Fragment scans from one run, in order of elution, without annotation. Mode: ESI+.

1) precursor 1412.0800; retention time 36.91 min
++++ (60-100%): m/z 706.5712
++ (5-25%): m/z 704.6304,705.6445,707.5251,708.5585,720.5782,889.6061,890.6538,891.6475,892.6324

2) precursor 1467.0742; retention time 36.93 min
++++ (60-100%): m/z 703.5999,764.6592,947.7256
+++ (25-60%): m/z 706.7627,707.6531,760.6935,761.6799
++ (5-25%): m/z 762.7330,763.7911,946.7542

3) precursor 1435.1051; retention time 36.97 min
++++ (60-100%): m/z 732.5780,915.6357
+++ (25-60%): m/z 703.6053
++ (5-25%): m/z 746.6079,914.6519
+ (0-5%): m/z 704.6494,717.6234,731.6465,733.3396,916.3328

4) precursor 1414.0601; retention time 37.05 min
++++ (60-100%): m/z 706.5635,707.5598,708.5752
++ (5-25%): m/z 720.5786,721.5767,722.5610,890.6005,891.6770,1355.0776
+ (0-5%): m/z 709.5516

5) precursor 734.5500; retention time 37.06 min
++++ (60-100%): m/z 184.0219
+++ (25-60%): m/z 185.0157
++ (5-25%): m/z 186.0126
+ (0-5%): m/z 376.2586

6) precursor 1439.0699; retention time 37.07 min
++++ (60-100%): m/z 706.5216,707.5328,732.5865,733.5736
++ (5-25%): m/z 720.5334,721.5872,746.5750,747.5672,916.6874,1380.0142

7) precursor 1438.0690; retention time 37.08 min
++++ (60-100%): m/z 706.5594,732.5702
++ (5-25%): m/z 704.6937,720.5347,733.5795,734.6447,746.6028,915.6294,916.7384,917.6327

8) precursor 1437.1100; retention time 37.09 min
++++ (60-100%): m/z 733.6294,916.6415,917.6434
+++ (25-60%): m/z 703.5938,704.6175,705.6862,732.5696,734.5939,915.6018
++ (5-25%): m/z 730.6789

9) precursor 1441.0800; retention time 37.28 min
++++ (60-100%): m/z 707.5792,708.5787,733.5977,734.5959
+++ (25-60%): m/z 706.5887,709.5676,732.5858,735.5835
++ (5-25%): m/z 748.6842,1382.1638

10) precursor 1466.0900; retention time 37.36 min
++++ (60-100%): m/z 733.5875
+++ (25-60%): m/z 732.6023,734.5934
++ (5-25%): m/z 746.6119,747.6049,748.6759,760.6421,916.6628,917.6315,1407.0896

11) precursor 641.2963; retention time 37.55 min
++++ (60-100%): m/z 267.2275,624.2098
+++ (25-60%): m/z 584.3372
++ (5-25%): m/z 339.9755,583.3566,585.3466
+ (0-5%): m/z 249.2314,420.2158,476.2958,528.2800

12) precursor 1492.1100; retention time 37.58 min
++++ (60-100%): m/z 732.5599,733.5842,759.6073,760.5970
+++ (25-60%): m/z 734.5848,758.6028
++ (5-25%): m/z 747.6051,773.6384,774.5985,1433.1803

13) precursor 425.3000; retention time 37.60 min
++++ (60-100%): m/z 369.2475
+++ (25-60%): m/z 203.1071,257.0902
++ (5-25%): m/z 175.0983,233.1548,313.1476,407.2908
+ (0-5%): m/z 204.0641,243.0707,397.3013

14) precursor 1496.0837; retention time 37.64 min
++++ (60-100%): m/z 732.5934,764.5879
++ (5-25%): m/z 746.6183,778.6065,790.6110,915.6575,947.6497,1437.1310
+ (0-5%): m/z 706.6345

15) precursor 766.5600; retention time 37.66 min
++++ (60-100%): m/z 184.0193
+++ (25-60%): m/z 625.5399
++ (5-25%): m/z 184.9989,749.5511
+ (0-5%): m/z 186.0022,525.3517,526.3631,623.5337,624.5538,707.5838

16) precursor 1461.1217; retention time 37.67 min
++++ (60-100%): m/z 758.5959,941.6763
+++ (25-60%): m/z 703.6288
++ (5-25%): m/z 772.6310,915.6826
+ (0-5%): m/z 717.6154,728.6165,729.6080,732.5886,759.3590

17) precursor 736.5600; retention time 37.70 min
++++ (60-100%): m/z 184.0717
+++ (25-60%): m/z 185.0754,186.0760
++ (5-25%): m/z 187.0795

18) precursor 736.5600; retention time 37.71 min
++++ (60-100%): m/z 184.0107
+++ (25-60%): m/z 185.0031,185.9961
++ (5-25%): m/z 187.0058,595.4878
+ (0-5%): m/z 677.4756,718.5968,719.5668

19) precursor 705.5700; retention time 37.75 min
++++ (60-100%): m/z 184.0614
+++ (25-60%): m/z 185.0620
++ (5-25%): m/z 186.0607,687.6478

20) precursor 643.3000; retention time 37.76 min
++++ (60-100%): m/z 626.2578
+++ (25-60%): m/z 267.3120
++ (5-25%): m/z 268.2758,269.2705,341.9702,625.3084
+ (0-5%): m/z 340.0022,341.0484,587.5388

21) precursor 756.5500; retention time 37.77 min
++++ (60-100%): m/z 184.0218,696.5053,697.4958
++ (5-25%): m/z 572.4841,573.5167,695.5311
+ (0-5%): m/z 184.8246,571.4832,698.3738

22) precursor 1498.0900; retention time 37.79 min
++++ (60-100%): m/z 732.5917,733.5885,765.5901,766.5873
+++ (25-60%): m/z 734.5927,764.5820
++ (5-25%): m/z 746.6147,747.5736,780.6328,1439.0923

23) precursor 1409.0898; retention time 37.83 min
++++ (60-100%): m/z 703.5773,706.5856,889.6233
++ (5-25%): m/z 720.5697
+ (0-5%): m/z 704.6539,705.6254,717.6464,886.7378

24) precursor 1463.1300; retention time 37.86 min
++++ (60-100%): m/z 704.7199,759.6892,942.8044,943.7490
+++ (25-60%): m/z 705.6125,730.7526,731.5634,733.7762,758.7856
++ (5-25%): m/z 760.7622

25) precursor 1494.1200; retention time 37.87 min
++++ (60-100%): m/z 184.0716
++ (5-25%): m/z 185.0754,186.0760
+ (0-5%): m/z 124.9984,203.9574,219.8246,356.1570,505.0260,757.9981,1456.1287

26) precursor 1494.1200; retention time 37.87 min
++++ (60-100%): m/z 733.6228,734.6071,735.6007,759.6196,760.6241,761.5970
+++ (25-60%): m/z 732.6001,762.6370
++ (5-25%): m/z 736.6086,758.6382

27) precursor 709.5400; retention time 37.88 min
++++ (60-100%): m/z 184.0719
+++ (25-60%): m/z 185.0755,186.0761
+ (0-5%): m/z 187.0797

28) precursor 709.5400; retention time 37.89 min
++++ (60-100%): m/z 184.0252
+++ (25-60%): m/z 185.0028,186.0122
++ (5-25%): m/z 187.0295,625.5320
+ (0-5%): m/z 653.4465

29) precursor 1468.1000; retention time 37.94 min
++++ (60-100%): m/z 733.5807,734.5627,735.5532
+++ (25-60%): m/z 736.5436
++ (5-25%): m/z 732.5597,747.6497,748.5980,749.6458,761.5812,1409.1628

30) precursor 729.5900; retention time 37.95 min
++++ (60-100%): m/z 184.0208
+++ (25-60%): m/z 670.4727
++ (5-25%): m/z 588.5393,669.4628,711.6173
+ (0-5%): m/z 546.4809

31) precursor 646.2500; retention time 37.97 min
++++ (60-100%): m/z 628.5046,629.3535,637.1730
+++ (25-60%): m/z 281.2620,364.2379,627.7272
++ (5-25%): m/z 267.2572,269.2776,336.2272,638.0497

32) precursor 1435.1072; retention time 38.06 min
++++ (60-100%): m/z 703.6060,732.5764,915.6260
++ (5-25%): m/z 746.5712
+ (0-5%): m/z 685.6437,717.5890,835.7101,886.6208

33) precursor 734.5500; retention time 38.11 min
++++ (60-100%): m/z 184.0092
+++ (25-60%): m/z 185.0146
++ (5-25%): m/z 186.0369

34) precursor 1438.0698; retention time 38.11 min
++++ (60-100%): m/z 706.4878,732.5400
++ (5-25%): m/z 720.5292,746.5540,889.6196,915.7024,1379.0591
+ (0-5%): m/z 707.1122,733.4773,734.6278

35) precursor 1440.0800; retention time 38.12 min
++++ (60-100%): m/z 707.5787,732.6116,733.6021
+++ (25-60%): m/z 706.5895,708.5504,734.6566
++ (5-25%): m/z 720.5476,721.5790,747.6880,1381.0786

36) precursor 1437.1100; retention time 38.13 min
++++ (60-100%): m/z 733.6743,916.6698,917.6906
+++ (25-60%): m/z 703.6656,704.6169,705.7025,732.5536,734.6664,915.6915
++ (5-25%): m/z 718.7361

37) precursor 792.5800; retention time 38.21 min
++++ (60-100%): m/z 183.9910
++ (5-25%): m/z 184.9823,607.5782,651.5438
+ (0-5%): m/z 605.5665,606.5834,650.5457,774.6004

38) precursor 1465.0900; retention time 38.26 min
++++ (60-100%): m/z 732.6078,733.6080
++ (5-25%): m/z 706.6167,707.5583,746.6795,747.6265,758.5995,759.6712,916.6747,1406.1846

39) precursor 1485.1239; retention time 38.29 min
++++ (60-100%): m/z 782.6122,965.6672
+++ (25-60%): m/z 703.5767
++ (5-25%): m/z 796.7141
+ (0-5%): m/z 717.6000,732.6788,733.6075,752.7075,753.5957,783.4491

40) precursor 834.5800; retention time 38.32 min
++++ (60-100%): m/z 183.9975
++ (5-25%): m/z 184.9628,649.5648
+ (0-5%): m/z 185.9766,747.5448,816.6342

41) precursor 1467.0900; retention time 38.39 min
++++ (60-100%): m/z 733.6030,734.5988
+++ (25-60%): m/z 732.5808,735.5919
++ (5-25%): m/z 747.6077,748.6196,749.6130,760.6487,917.7399,1408.1226

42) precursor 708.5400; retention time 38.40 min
++++ (60-100%): m/z 184.0233
+++ (25-60%): m/z 185.0034
++ (5-25%): m/z 186.0046
+ (0-5%): m/z 652.3920

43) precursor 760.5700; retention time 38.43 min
++++ (60-100%): m/z 184.0373
++ (5-25%): m/z 185.0313,186.0293

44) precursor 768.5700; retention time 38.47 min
++++ (60-100%): m/z 183.9977
+++ (25-60%): m/z 185.0142
++ (5-25%): m/z 186.0153,627.5698
+ (0-5%): m/z 625.5567

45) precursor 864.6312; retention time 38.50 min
++++ (60-100%): m/z 184.0718,522.5193
++ (5-25%): m/z 185.0763,256.2622,266.2816,284.2920,302.3025,540.5355
+ (0-5%): m/z 416.7449,740.4794

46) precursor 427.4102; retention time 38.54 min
++++ (60-100%): m/z 335.3279
+++ (25-60%): m/z 97.0980,111.0874,125.0898,153.0972,167.1150,209.1642,337.3262,353.3551,409.3713

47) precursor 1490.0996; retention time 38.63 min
++++ (60-100%): m/z 732.5675,758.5911
++ (5-25%): m/z 746.5986,772.6418,1431.0577
+ (0-5%): m/z 915.6353,941.6567

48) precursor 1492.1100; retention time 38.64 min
++++ (60-100%): m/z 733.5973,759.6152,760.6219
+++ (25-60%): m/z 732.6216,734.6161,758.6176
++ (5-25%): m/z 747.6732,773.6302,774.6147,1433.1161

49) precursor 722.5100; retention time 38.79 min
++++ (60-100%): m/z 184.0718
+++ (25-60%): m/z 185.0754
++ (5-25%): m/z 186.0760,266.2821
+ (0-5%): m/z 91.0536,93.0692,119.0845,124.9987,131.0845,364.2582

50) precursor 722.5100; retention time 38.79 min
++++ (60-100%): m/z 364.2440
+++ (25-60%): m/z 359.2643
++ (5-25%): m/z 184.0145,362.2401,704.5510
+ (0-5%): m/z 185.0281,361.2817,365.1196,598.5222,705.4968

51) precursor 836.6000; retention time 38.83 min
++++ (60-100%): m/z 184.0140
++ (5-25%): m/z 185.0023,651.5620
+ (0-5%): m/z 185.9941

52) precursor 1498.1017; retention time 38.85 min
++++ (60-100%): m/z 766.6168
+++ (25-60%): m/z 732.5521
++ (5-25%): m/z 706.5949,746.6075,780.6772,792.6443,793.6157,915.6478,1439.0874
+ (0-5%): m/z 976.6353

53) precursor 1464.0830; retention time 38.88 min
++++ (60-100%): m/z 732.5982
+++ (25-60%): m/z 706.6206,758.6195
++ (5-25%): m/z 705.6644,746.5960,759.6129,915.6781,941.7153,942.6958
+ (0-5%): m/z 1405.1084

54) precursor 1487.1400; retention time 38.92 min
++++ (60-100%): m/z 705.6356,782.6194,965.6842
++ (5-25%): m/z 703.6255,783.6512,784.6666,796.6339,966.6674,967.7185
+ (0-5%): m/z 704.6841

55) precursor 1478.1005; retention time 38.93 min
++++ (60-100%): m/z 720.6250,758.6304
++ (5-25%): m/z 732.5637,734.6806,746.6234,760.7291,772.7482,903.7859,941.7334,1419.2859

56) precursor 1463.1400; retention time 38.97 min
++++ (60-100%): m/z 705.6089,758.5872,941.6694
++ (5-25%): m/z 772.6888
+ (0-5%): m/z 704.6160,719.7302,759.5588,861.8169,942.6578,943.7189

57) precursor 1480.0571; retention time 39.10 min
++++ (60-100%): m/z 721.6537,758.6698,759.5735,760.6254
+++ (25-60%): m/z 720.6141,722.6000
++ (5-25%): m/z 733.7714,734.7393,747.6934,748.6042

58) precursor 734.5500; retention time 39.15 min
++++ (60-100%): m/z 183.9933
+++ (25-60%): m/z 185.0006
++ (5-25%): m/z 185.9967,350.2072

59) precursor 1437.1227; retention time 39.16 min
++++ (60-100%): m/z 705.6257,732.5903,915.6423
++ (5-25%): m/z 746.6202
+ (0-5%): m/z 704.6630,719.6074,733.6261,888.6722,916.6458,1378.1359

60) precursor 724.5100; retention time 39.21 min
++++ (60-100%): m/z 364.2635,365.2536
+++ (25-60%): m/z 360.2520,366.2649,706.5461
++ (5-25%): m/z 359.2523,361.2543,583.5402,668.4402
+ (0-5%): m/z 267.2384

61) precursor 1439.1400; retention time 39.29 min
++++ (60-100%): m/z 706.6273,732.5793,733.5996,916.6821
+++ (25-60%): m/z 705.6141,707.6058,734.5978,915.6757,917.6814
++ (5-25%): m/z 747.6682

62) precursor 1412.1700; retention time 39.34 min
++++ (60-100%): m/z 706.6007
+++ (25-60%): m/z 705.6159,707.6005,889.6699,890.6727
++ (5-25%): m/z 720.6368,888.6666
+ (0-5%): m/z 721.6748

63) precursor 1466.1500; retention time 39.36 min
++++ (60-100%): m/z 706.5763,707.5890,759.5664,760.6448
+++ (25-60%): m/z 733.6572,734.6147,758.6585,942.6442,943.6742,944.6790

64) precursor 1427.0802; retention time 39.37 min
++++ (60-100%): m/z 706.6544,721.6919
+++ (25-60%): m/z 705.6677,707.5886,720.6548,722.6160,904.6818,905.7229
++ (5-25%): m/z 889.6621,903.8378

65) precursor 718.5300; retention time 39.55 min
++++ (60-100%): m/z 577.5447
++ (5-25%): m/z 184.0163,556.5691,575.5627,576.5884
+ (0-5%): m/z 578.1948

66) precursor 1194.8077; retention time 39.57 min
++++ (60-100%): m/z 785.3166,841.3130,897.4028
+++ (25-60%): m/z 675.4003,729.3015,731.4594
++ (5-25%): m/z 563.2376,619.3405,899.6443,953.6165

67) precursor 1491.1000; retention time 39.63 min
++++ (60-100%): m/z 732.5815,733.6008,758.5938,759.6057
+++ (25-60%): m/z 706.6213,785.6335,968.6873
++ (5-25%): m/z 773.6777,784.6311,786.6404

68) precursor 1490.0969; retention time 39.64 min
++++ (60-100%): m/z 732.5928,758.6250
+++ (25-60%): m/z 706.6232,784.6210,968.7167
++ (5-25%): m/z 705.6145,746.7041,772.6120,785.6765,967.7380

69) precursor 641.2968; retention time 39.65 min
++++ (60-100%): m/z 267.2206,624.2822
++ (5-25%): m/z 339.9690,585.4257,623.6281
+ (0-5%): m/z 249.2819,570.4891,584.3811

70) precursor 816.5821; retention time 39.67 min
++++ (60-100%): m/z 184.0337
++ (5-25%): m/z 550.3648,631.6070,675.5790
+ (0-5%): m/z 506.3704,798.6799

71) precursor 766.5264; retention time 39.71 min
++++ (60-100%): m/z 184.0719
+++ (25-60%): m/z 339.2866
++ (5-25%): m/z 95.0849,625.5143
+ (0-5%): m/z 109.1003,119.0846,121.1001,133.1000,203.1777,265.2503

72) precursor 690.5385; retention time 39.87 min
++++ (60-100%): m/z 184.0305,549.5023
++ (5-25%): m/z 450.3015,634.4335
+ (0-5%): m/z 480.3258,550.2487

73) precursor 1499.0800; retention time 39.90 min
++++ (60-100%): m/z 732.7682,766.6865,767.6472
+++ (25-60%): m/z 690.6204,691.5758,733.6474,740.7182,792.7408,793.6191,808.6949

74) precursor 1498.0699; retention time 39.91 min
++++ (60-100%): m/z 766.6840,791.6595,792.5863,808.5688
+++ (25-60%): m/z 690.5796,706.5776,707.6918,732.6613,790.7107,1439.0602

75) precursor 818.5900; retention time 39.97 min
++++ (60-100%): m/z 184.0200
++ (5-25%): m/z 185.0212,550.3364,551.3422,801.4866
+ (0-5%): m/z 186.0176,507.3885,552.3573,633.6176

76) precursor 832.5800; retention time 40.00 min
++++ (60-100%): m/z 184.0358
++ (5-25%): m/z 647.7146,772.5446,773.6117
+ (0-5%): m/z 475.5212,648.5569,649.5345,745.5822,761.7070,814.6511

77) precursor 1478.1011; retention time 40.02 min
++++ (60-100%): m/z 720.6134,746.6285,758.6190
+++ (25-60%): m/z 732.5948
++ (5-25%): m/z 734.6168,760.6550,772.7245,941.6442,1419.2019
+ (0-5%): m/z 903.6918

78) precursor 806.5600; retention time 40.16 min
++++ (60-100%): m/z 183.9981
+++ (25-60%): m/z 747.5236
++ (5-25%): m/z 623.4941
+ (0-5%): m/z 651.5134,746.4944

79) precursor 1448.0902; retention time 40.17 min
++++ (60-100%): m/z 690.5791,758.5923
++ (5-25%): m/z 704.6653,716.5418,732.5917,772.6376,941.7610,1389.1409
+ (0-5%): m/z 873.7657

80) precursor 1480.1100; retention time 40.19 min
++++ (60-100%): m/z 690.5930,790.6293
+++ (25-60%): m/z 721.6295,732.6115,733.6311,734.6440,746.6560,747.6367,759.7254,760.7516

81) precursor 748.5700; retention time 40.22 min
++++ (60-100%): m/z 184.0279
+++ (25-60%): m/z 185.0074,390.2586
++ (5-25%): m/z 186.0204,359.2502,364.2535,388.2425,730.5283
+ (0-5%): m/z 385.2629,391.0056

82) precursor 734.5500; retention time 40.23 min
++++ (60-100%): m/z 184.0092
+++ (25-60%): m/z 185.0204
++ (5-25%): m/z 186.0048

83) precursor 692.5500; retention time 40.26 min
++++ (60-100%): m/z 184.0016
++ (5-25%): m/z 184.9871,185.9853,636.4283
+ (0-5%): m/z 233.0894,451.2578,452.2689,551.4843

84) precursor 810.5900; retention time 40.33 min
++++ (60-100%): m/z 184.0443
++ (5-25%): m/z 185.0212
+ (0-5%): m/z 186.0139,528.3141,625.5718,669.5838

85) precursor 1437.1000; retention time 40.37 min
++++ (60-100%): m/z 690.5812,691.5757,746.6323,747.6338
++ (5-25%): m/z 705.5991,732.5408,760.7400,761.6354,915.7222,1378.1732

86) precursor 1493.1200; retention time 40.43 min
++++ (60-100%): m/z 746.6246,747.6334
++ (5-25%): m/z 760.6512,761.6239,929.6549,930.6931,1434.1525
+ (0-5%): m/z 721.6672,772.6213,773.6434

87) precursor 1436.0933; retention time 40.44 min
++++ (60-100%): m/z 690.5878,746.6071
++ (5-25%): m/z 704.6266,716.6089,720.5681,760.6164,929.6742,1377.1311
+ (0-5%): m/z 747.4792,873.6564

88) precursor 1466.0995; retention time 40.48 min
++++ (60-100%): m/z 720.5695,746.5850
++ (5-25%): m/z 732.5400,733.5690,734.5688,759.5787,760.5957,929.6665,1407.0797
+ (0-5%): m/z 747.5948

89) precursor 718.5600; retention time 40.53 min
++++ (60-100%): m/z 183.9989
++ (5-25%): m/z 184.9755,577.5162
+ (0-5%): m/z 185.9812,700.6141

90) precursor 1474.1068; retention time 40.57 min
++++ (60-100%): m/z 690.5640,784.6338
+++ (25-60%): m/z 716.5756,758.5939
++ (5-25%): m/z 704.6603,742.6113,772.6795,798.6683,967.7190,1415.2189

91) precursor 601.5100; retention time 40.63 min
++++ (60-100%): m/z 263.2121,265.2249,319.2437
+++ (25-60%): m/z 527.5879,545.4723
++ (5-25%): m/z 163.0807,245.1950,247.2215,321.2443,583.4592

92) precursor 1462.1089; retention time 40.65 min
++++ (60-100%): m/z 716.5926,746.5931
+++ (25-60%): m/z 690.5847,772.6029
++ (5-25%): m/z 704.6712,730.6117,760.6518,786.6476,929.6776,1403.1130

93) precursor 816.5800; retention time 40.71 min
++++ (60-100%): m/z 184.0371
++ (5-25%): m/z 550.3769,631.6332,675.6241,756.5690,757.5697
+ (0-5%): m/z 506.4536

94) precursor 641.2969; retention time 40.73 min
++++ (60-100%): m/z 624.1984
+++ (25-60%): m/z 267.2285,585.4367
++ (5-25%): m/z 339.9792
+ (0-5%): m/z 249.2272,529.3819,584.4048,622.7769

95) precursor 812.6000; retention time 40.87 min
++++ (60-100%): m/z 183.9921
+++ (25-60%): m/z 627.5446
++ (5-25%): m/z 184.9822,185.9962,671.5560,753.5212,769.4919
+ (0-5%): m/z 207.9344,725.5119,794.5906

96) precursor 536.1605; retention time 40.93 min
++++ (60-100%): m/z 281.0488,299.0592
+++ (25-60%): m/z 149.0435,344.9731,415.0327
++ (5-25%): m/z 167.0540,221.0824,223.0617,341.0149,359.0254

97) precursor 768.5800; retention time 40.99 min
++++ (60-100%): m/z 184.0102
+++ (25-60%): m/z 627.5598,709.5186
++ (5-25%): m/z 185.0109,186.0099,527.3546,585.5030,626.5714
+ (0-5%): m/z 528.3543,625.5676

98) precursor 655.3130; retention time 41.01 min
++++ (60-100%): m/z 281.2245,638.2234
++ (5-25%): m/z 263.2369,339.9613,509.5146,599.3403
+ (0-5%): m/z 531.5308,636.6473

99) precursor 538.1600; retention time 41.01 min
++++ (60-100%): m/z 149.0435,281.0488,283.0460,299.0593,301.0563,417.0315
+++ (25-60%): m/z 167.0540,282.0493,300.0596,346.9712

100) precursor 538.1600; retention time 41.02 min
++++ (60-100%): m/z 521.1771
+++ (25-60%): m/z 505.1463
++ (5-25%): m/z 281.0541,282.0582,283.0519,504.1671,520.1782

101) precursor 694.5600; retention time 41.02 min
++++ (60-100%): m/z 184.0720
+++ (25-60%): m/z 185.0755
++ (5-25%): m/z 186.0762

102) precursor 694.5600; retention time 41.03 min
++++ (60-100%): m/z 184.0143
+++ (25-60%): m/z 185.0079
++ (5-25%): m/z 186.0085,638.4398
+ (0-5%): m/z 637.4762

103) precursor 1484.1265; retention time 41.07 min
++++ (60-100%): m/z 692.5751,792.6239
+++ (25-60%): m/z 718.5946
++ (5-25%): m/z 706.6470,717.5850,766.5965,767.6636,793.6915,806.6294,975.6864

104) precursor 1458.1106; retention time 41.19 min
++++ (60-100%): m/z 692.5975,766.6199
++ (5-25%): m/z 706.6083,742.6995,780.6653,949.6868,1399.1411
+ (0-5%): m/z 716.6370,767.6378,875.6724

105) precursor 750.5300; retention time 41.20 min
++++ (60-100%): m/z 364.2457,365.2615
+++ (25-60%): m/z 366.2448,386.2704,387.2643,732.5338
++ (5-25%): m/z 385.2591,609.5609
+ (0-5%): m/z 267.2569,390.2589

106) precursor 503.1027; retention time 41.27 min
++++ (60-100%): m/z 149.0436,281.0488,299.0593,344.9732
+++ (25-60%): m/z 167.0540,415.0330
++ (5-25%): m/z 221.0824,239.0930,341.0149,359.0253

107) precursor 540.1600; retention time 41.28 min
++++ (60-100%): m/z 283.0461,301.0562
+++ (25-60%): m/z 149.0435,151.0402,285.0437,299.0593,302.0567,303.0536,419.0290,522.5194

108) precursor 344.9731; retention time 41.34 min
++++ (60-100%): m/z 313.2233
+++ (25-60%): m/z 327.1527
++ (5-25%): m/z 233.2053,289.2878,298.3381,326.2527,328.7866
+ (0-5%): m/z 119.1088,159.1524,203.1267

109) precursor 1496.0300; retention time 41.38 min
++++ (60-100%): m/z 792.6857
+++ (25-60%): m/z 704.6125,716.6558,730.6841,766.6627,780.7423,793.7236,806.6262,975.7104,976.7670

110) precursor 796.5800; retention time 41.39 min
++++ (60-100%): m/z 184.0238
+++ (25-60%): m/z 753.5309
++ (5-25%): m/z 184.9889,655.5613,737.5099
+ (0-5%): m/z 186.0159,673.6685,736.5292,754.5275

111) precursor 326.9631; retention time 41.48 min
++++ (60-100%): m/z 326.9618
+ (0-5%): m/z 98.9832,233.0339,311.9379,312.9398

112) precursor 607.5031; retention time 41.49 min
++++ (60-100%): m/z 551.3533
+++ (25-60%): m/z 279.2346
++ (5-25%): m/z 495.3082,589.5284
+ (0-5%): m/z 261.2056,267.1814,277.2215,309.2274,552.4005

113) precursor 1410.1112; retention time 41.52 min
++++ (60-100%): m/z 692.6038,718.5952
++ (5-25%): m/z 693.5995,694.7012,706.6083,717.5901,732.6094,875.6219,901.7369,1351.1365

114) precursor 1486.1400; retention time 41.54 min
++++ (60-100%): m/z 692.5792,693.5919,718.7466,719.6385,720.6025,766.6688,767.6111,768.6979,793.6658,794.6842

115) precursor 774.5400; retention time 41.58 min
++++ (60-100%): m/z 390.2861
+++ (25-60%): m/z 385.2934
++ (5-25%): m/z 756.6019
+ (0-5%): m/z 184.0492,633.5617

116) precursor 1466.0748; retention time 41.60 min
++++ (60-100%): m/z 718.5984,719.6134,720.5937,746.5712,747.6107
+++ (25-60%): m/z 692.5544,693.6360,733.6283,748.6835,773.6967

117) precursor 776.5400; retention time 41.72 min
++++ (60-100%): m/z 390.2874,391.2821
+++ (25-60%): m/z 386.2764,392.2671,758.6055
++ (5-25%): m/z 385.2823,387.2789,591.5677,635.5780
+ (0-5%): m/z 184.0392

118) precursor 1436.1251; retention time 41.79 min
++++ (60-100%): m/z 718.6514
++ (5-25%): m/z 692.5989,717.6698,719.6417,720.6138,732.6514,744.6346,901.7321
+ (0-5%): m/z 716.6550,1377.1770

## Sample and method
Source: Homo sapiens
Instrument: LTQ Orbitrap Velos
Preparation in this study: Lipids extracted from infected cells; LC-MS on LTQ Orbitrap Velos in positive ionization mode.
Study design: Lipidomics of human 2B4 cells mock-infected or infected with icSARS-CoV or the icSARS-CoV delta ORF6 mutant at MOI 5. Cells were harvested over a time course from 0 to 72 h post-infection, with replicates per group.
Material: cells
Time: 72 h post-infection
Strain: 2B4
Treatment: icSARS-CoV delta ORF6 mutant infection
Method: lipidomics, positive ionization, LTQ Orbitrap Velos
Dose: MOI 5
Study: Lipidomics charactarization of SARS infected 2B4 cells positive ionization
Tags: proteomics
